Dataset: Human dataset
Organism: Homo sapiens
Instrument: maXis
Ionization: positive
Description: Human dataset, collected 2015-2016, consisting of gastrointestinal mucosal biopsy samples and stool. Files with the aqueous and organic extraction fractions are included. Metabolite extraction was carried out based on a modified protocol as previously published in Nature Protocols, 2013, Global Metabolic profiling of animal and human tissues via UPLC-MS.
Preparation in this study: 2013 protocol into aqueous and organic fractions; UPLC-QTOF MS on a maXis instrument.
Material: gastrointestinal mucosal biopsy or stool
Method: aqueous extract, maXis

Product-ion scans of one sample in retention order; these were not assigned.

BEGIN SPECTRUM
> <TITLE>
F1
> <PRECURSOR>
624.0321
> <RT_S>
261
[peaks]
[622.0288,100]
[540.0045,12]
[558.0156,4]
[477.9886,4]
END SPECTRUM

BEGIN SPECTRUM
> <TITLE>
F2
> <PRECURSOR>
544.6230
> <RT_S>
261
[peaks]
[280.1390,100]
[110.0704,69]
[120.0797,36]
[393.2223,26]
[169.0956,25]
[209.1017,23]
[477.2610,19]
[281.1426,19]
[308.1719,18]
[141.1000,17]
[262.1292,16]
[251.1480,15]
[268.1592,14]
[405.2204,13]
[490.2739,13]
[221.1258,13]
[476.2585,13]
[115.0858,13]
END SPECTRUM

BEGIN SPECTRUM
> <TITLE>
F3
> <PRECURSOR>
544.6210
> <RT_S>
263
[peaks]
[280.1394,100]
[110.0714,90]
[120.0803,56]
[393.2218,31]
[169.0962,24]
[209.1026,23]
[336.1658,18]
[281.1432,16]
[262.1297,16]
[181.1076,13]
[141.1010,12]
[252.1460,12]
[405.2207,12]
[298.1391,12]
[365.2271,12]
[251.1506,12]
[237.1313,11]
[409.2175,11]
END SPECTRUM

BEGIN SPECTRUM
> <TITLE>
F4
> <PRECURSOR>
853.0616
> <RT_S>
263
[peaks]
[465.1266,100]
[305.0970,83]
[292.0766,71]
[408.1046,55]
[431.1391,47]
[146.0610,46]
[185.0894,45]
[258.0872,45]
[357.1739,44]
[374.2071,41]
[536.1679,35]
[104.0519,31]
[467.1281,30]
[374.1233,29]
[230.1089,27]
[838.4550,26]
[402.2443,25]
[363.1141,25]
END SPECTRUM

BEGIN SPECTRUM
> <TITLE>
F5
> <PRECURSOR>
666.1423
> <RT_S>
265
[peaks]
[622.0275,100]
[623.0262,26]
[129.1031,13]
[284.1231,12]
[185.1629,12]
[540.0027,8]
[157.0972,8]
[169.1323,8]
[435.2039,8]
[316.1701,7]
[216.1006,7]
[210.0996,6]
[256.1271,6]
[431.2426,6]
[619.3167,6]
[213.0862,6]
[185.1322,6]
[155.1155,5]
END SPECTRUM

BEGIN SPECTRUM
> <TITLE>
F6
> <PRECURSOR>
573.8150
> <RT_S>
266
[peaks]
[573.8159,100]
[517.2748,58]
[219.1303,46]
[217.1312,23]
[425.2234,23]
[144.0645,20]
[568.2791,20]
[320.1795,20]
[245.1259,18]
[132.1004,18]
[517.7744,18]
[299.1713,17]
[496.3016,17]
[367.2535,16]
[543.2872,15]
[437.7663,14]
[540.2835,13]
[112.0842,13]
END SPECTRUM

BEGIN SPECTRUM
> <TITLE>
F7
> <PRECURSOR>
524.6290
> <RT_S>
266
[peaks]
[120.0799,100]
[159.1098,29]
[129.0991,24]
[234.1707,22]
[171.0740,20]
[261.1571,19]
[233.1613,18]
[214.1178,16]
[262.1642,15]
[131.0788,14]
[248.9017,14]
[272.1635,14]
[353.1746,14]
[384.2211,14]
[205.9169,14]
[288.1601,14]
[353.2156,14]
[321.1591,13]
END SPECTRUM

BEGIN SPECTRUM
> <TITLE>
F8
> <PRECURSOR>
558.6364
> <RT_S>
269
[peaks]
[156.0763,100]
[110.0705,82]
[173.1266,57]
[187.1456,46]
[423.2300,37]
[298.1379,36]
[197.1247,35]
[201.0881,32]
[365.2310,30]
[255.1382,28]
[223.1566,26]
[494.2741,26]
[201.1220,25]
[366.2296,24]
[209.1015,24]
[213.0787,23]
[120.0816,22]
[280.1387,22]
END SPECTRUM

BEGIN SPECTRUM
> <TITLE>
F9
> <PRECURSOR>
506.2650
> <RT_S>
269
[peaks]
[110.0706,100]
[120.0799,95]
[280.1403,68]
[209.0992,65]
[222.1342,40]
[393.2209,38]
[169.0950,37]
[141.0992,35]
[143.1177,32]
[181.0949,29]
[245.1367,28]
[490.2791,26]
[226.1196,25]
[277.1708,25]
[129.1003,24]
[321.9216,24]
[409.2094,23]
[304.1663,23]
END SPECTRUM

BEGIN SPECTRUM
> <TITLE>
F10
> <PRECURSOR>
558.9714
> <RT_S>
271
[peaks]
[156.0764,100]
[110.0696,57]
[169.0959,47]
[128.1049,29]
[423.2357,28]
[270.1460,28]
[280.1396,27]
[494.2695,25]
[173.1275,25]
[102.0514,25]
[209.1019,23]
[187.1433,23]
[275.1460,23]
[255.1414,22]
[365.2171,21]
[181.1070,20]
[201.1256,19]
[155.1127,17]
END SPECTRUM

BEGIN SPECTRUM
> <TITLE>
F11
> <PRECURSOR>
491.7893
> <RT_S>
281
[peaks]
[133.0845,100]
[177.1137,47]
[144.0740,34]
[196.0842,32]
[331.2127,29]
[313.2036,28]
[166.0868,23]
[233.0641,23]
[277.0950,22]
[221.1311,20]
[305.1570,20]
[189.0406,20]
[102.0634,18]
[240.1060,18]
[174.0639,18]
[215.1604,18]
[153.0463,17]
[469.2405,17]
END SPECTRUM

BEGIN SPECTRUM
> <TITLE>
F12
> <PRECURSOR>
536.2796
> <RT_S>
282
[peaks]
[251.1201,100]
[120.0802,68]
[248.1590,43]
[446.2588,30]
[349.2029,28]
[252.1280,25]
[147.1141,21]
[129.1002,19]
[206.0996,18]
[199.1052,16]
[332.2029,16]
[279.1107,15]
[461.2407,15]
[428.2484,15]
[136.0723,14]
[203.1153,14]
[156.0910,14]
[410.2518,14]
END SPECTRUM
